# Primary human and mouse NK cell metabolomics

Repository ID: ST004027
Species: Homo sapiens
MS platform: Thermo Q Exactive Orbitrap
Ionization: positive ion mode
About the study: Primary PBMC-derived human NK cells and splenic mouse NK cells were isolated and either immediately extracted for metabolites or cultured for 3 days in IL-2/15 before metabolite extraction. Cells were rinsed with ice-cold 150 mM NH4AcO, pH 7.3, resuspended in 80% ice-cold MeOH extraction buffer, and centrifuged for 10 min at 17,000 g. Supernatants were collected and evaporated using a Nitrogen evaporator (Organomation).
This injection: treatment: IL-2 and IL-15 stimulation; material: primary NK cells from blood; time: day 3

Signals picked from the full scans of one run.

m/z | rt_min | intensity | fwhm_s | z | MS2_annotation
279.093 | 23.08 | 2.5e6 | 13 | 1 |
675.675 | 23.08 | 2.4e6 | 13 | - | C44H87N2O2+
310.310 | 23.08 | 2.2e6 | 13 | 1 |
360.323 | 23.08 | 9.3e5 | 13 | 1 |
321.315 | 23.08 | 8.5e5 | 13 | 1 | C22H41O+
336.325 | 23.08 | 7.6e5 | 13 | 1 |
677.681 | 23.08 | 2.9e5 | 10 | - |
256.263 | 23.08 | 2.8e5 | 13 | - |
114.091 | 23.08 | 2.4e5 | 1121 | - |
113.116 | 23.08 | 2.4e5 | 13 | - |
282.278 | 23.08 | 1.7e5 | 13 | - |
200.201 | 23.08 | 1.7e5 | 16 | - |
366.372 | 23.14 | 5.3e5 | 13 | 1 |
340.357 | 23.14 | 3.6e5 | 13 | 1 |
312.325 | 23.14 | 3.0e5 | 13 | 1 |
144.982 | 23.19 | 2.0e5 | 37 | - |
202.180 | 23.19 | 2.0e5 | 30 | 1 |
95.061 | 23.19 | 1.4e5 | 53 | 1 | C5H7N2+
663.452 | 23.25 | 2.0e5 | 27 | 1 |
369.022 | 23.82 | 1.5e5 | 61 | 1 |
114.091 | 24.15 | 1.8e5 | 111 | - |
130.159 | 25.72 | 1.5e5 | 20 | - |
114.091 | 25.89 | 1.7e5 | 13 | - |
114.091 | 26.56 | 1.8e5 | 83 | - |
130.159 | 26.83 | 3.5e5 | 60 | - |
